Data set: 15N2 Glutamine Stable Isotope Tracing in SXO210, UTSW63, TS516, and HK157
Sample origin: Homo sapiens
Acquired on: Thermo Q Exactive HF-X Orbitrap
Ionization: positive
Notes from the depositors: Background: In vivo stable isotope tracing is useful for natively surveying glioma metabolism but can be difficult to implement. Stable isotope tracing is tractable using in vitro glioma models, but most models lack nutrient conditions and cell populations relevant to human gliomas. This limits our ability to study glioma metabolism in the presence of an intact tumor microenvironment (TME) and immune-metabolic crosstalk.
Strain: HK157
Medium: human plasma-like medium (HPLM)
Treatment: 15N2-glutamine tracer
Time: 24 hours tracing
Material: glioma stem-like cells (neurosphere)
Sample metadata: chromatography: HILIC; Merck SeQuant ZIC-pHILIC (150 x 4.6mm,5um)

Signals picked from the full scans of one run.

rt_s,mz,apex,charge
77,258.278,1.8e5,-
77,246.151,1.6e5,-
77,254.195,1.2e5,-
77,550.627,9.1e4,-
77,99.091,9.0e4,-
77,771.510,8.8e4,-
77,272.185,8.4e4,-
77,433.283,7.5e4,-
77,399.357,7.4e4,-
77,216.195,7.4e4,-
77,302.304,7.2e4,-
77,768.492,6.9e4,-
77,290.360,3.9e4,-
78,215.124,3.3e5,-
78,135.101,2.9e5,-
78,210.169,2.4e5,-
78,520.331,2.2e5,1
78,268.299,1.3e5,-
78,117.090,9.1e4,-
78,358.206,8.7e4,-
80,155.106,1.0e5,-
80,812.540,9.8e4,-
80,104.107,9.7e4,-
80,785.487,6.7e4,-
81,332.317,1.7e5,-
81,401.344,1.6e5,-
81,741.528,1.4e5,-
81,725.554,1.4e5,-
81,231.250,1.2e5,-
81,158.117,1.1e5,-
81,369.427,1.1e5,-
81,201.122,9.2e4,-
81,289.255,7.9e4,-
81,523.357,7.2e4,-
81,90.089,5.8e4,-
82,327.200,2.9e5,-
82,388.392,2.5e5,-
82,791.560,1.5e5,-
82,371.226,1.4e5,-
82,231.098,8.1e4,-
82,838.558,7.9e4,-
82,340.393,7.2e4,-
82,89.079,7.1e4,-
83,124.086,1.9e5,-
83,424.281,7.2e4,-
83,215.138,6.8e4,-
84,288.252,2.5e5,-
84,443.271,6.8e4,-
85,284.177,1.1e5,-
85,318.299,1.1e5,-
85,90.091,1.0e5,-
86,217.083,1.4e5,-
86,156.138,1.2e5,-
86,700.526,7.5e4,-
86,797.526,7.4e4,-
86,483.238,6.9e4,-
86,113.071,6.0e4,-
86,332.353,4.4e4,-
86,77.623,4.0e4,-
88,103.075,1.6e5,-
88,161.117,5.8e4,-
89,150.112,1.5e5,-
89,268.263,1.1e5,-
89,304.247,1.0e5,-
89,180.101,8.3e4,-
89,360.235,8.2e4,-
89,401.261,7.9e4,-
89,523.244,7.8e4,-
89,140.010,6.9e4,-
89,305.156,5.9e4,-
89,730.571,5.5e4,-
89,270.102,5.3e4,-
89,96.044,4.5e4,-
89,97.039,4.2e4,-
90,496.338,3.3e5,1
90,443.231,3.0e5,1
90,522.353,2.2e5,-
90,100.075,2.2e5,-
90,83.081,1.4e5,-
90,199.180,1.2e5,-
90,116.070,1.1e5,-
90,81.044,1.0e5,-
90,321.130,7.0e4,-
91,332.319,3.2e5,-
91,224.843,1.7e5,-
91,210.088,1.2e5,-
91,332.315,1.1e5,-
91,370.294,9.9e4,-
91,106.065,6.0e4,-
91,774.632,5.4e4,-
91,300.861,5.2e4,-
91,262.110,4.8e4,-
91,147.076,4.0e4,-
92,332.342,2.8e5,-
92,332.442,2.1e5,-
92,332.215,1.5e5,-
92,371.325,1.4e5,-
92,332.297,9.8e4,-
92,295.102,7.5e4,-
92,130.086,7.3e4,-
92,98.096,5.0e4,-
93,261.130,1.9e5,-
93,466.327,1.4e5,-
93,277.104,1.3e5,-
93,90.091,1.1e5,-
93,330.314,9.5e4,-
93,304.287,9.5e4,-
93,464.312,6.9e4,-
93,291.115,5.3e4,-
93,159.112,5.1e4,-
95,240.267,3.2e5,1
95,80.049,3.0e5,-
95,312.361,1.2e5,-
95,74.097,1.1e5,-
95,304.400,8.9e4,-
95,430.087,8.6e4,-
95,494.322,7.9e4,-
95,285.093,7.5e4,-
95,339.344,7.1e4,-
95,76.039,6.0e4,-
95,231.083,5.9e4,-
95,145.096,5.6e4,-
95,172.115,5.2e4,-
95,360.236,5.1e4,-
95,354.284,4.8e4,-
95,167.106,4.7e4,-
95,116.107,4.3e4,-
96,132.101,1.9e5,-
96,283.282,5.6e4,-
96,83.332,4.1e4,-
97,224.844,1.6e5,-
97,254.210,1.2e5,-
97,133.085,1.0e5,-
97,78.955,9.3e4,-
97,96.080,9.0e4,-
97,74.060,5.7e4,-
97,480.307,4.9e4,-
97,518.319,4.6e4,-
97,177.112,4.1e4,-
98,212.148,2.9e5,-
98,113.107,2.2e5,-
98,112.086,1.8e5,-
98,89.059,8.8e4,-
98,112.895,6.7e4,-
98,138.066,5.3e4,-
98,341.304,5.1e4,-
98,135.101,4.6e4,-
98,402.178,4.4e4,-
98,250.093,4.2e4,-
98,139.914,4.1e4,-
98,301.292,3.9e4,-
98,652.408,3.7e4,-
99,213.098,2.0e5,-
99,233.078,1.5e5,-
99,117.102,1.3e5,-
99,482.322,8.8e4,-
99,708.542,5.2e4,-
99,128.070,5.2e4,-
100,332.320,3.2e5,-
100,142.116,9.2e4,-
100,94.929,7.7e4,-
100,73.039,6.7e4,-
100,242.078,6.7e4,-
100,335.340,6.6e4,-
100,113.115,6.6e4,-
100,333.447,5.5e4,-
101,300.289,1.9e5,-
101,372.309,1.8e5,-
101,96.921,7.8e4,-
101,204.105,7.7e4,-
101,139.987,7.2e4,-
101,160.133,6.9e4,-
101,332.354,6.8e4,-
103,114.037,2.5e5,-
103,129.102,2.1e5,-
103,90.091,1.6e5,-
103,332.221,1.3e5,-
103,606.552,6.2e4,-
103,223.063,5.8e4,-
103,748.526,4.6e4,-
103,240.206,3.7e4,-
103,230.138,3.5e4,-
104,138.091,2.5e5,-
104,438.296,1.1e5,-
104,307.110,8.2e4,-
104,108.080,8.0e4,-
104,132.065,5.6e4,-
104,76.039,4.9e4,-
104,231.250,3.9e4,-
105,304.200,1.0e5,-
105,103.086,7.8e4,-
105,146.081,7.3e4,-
105,189.069,6.7e4,-
105,140.107,5.7e4,-
105,130.049,5.6e4,-
105,798.598,4.8e4,-
105,75.043,4.3e4,-
105,703.545,4.1e4,-
106,332.340,2.4e5,-
106,140.010,1.5e5,-
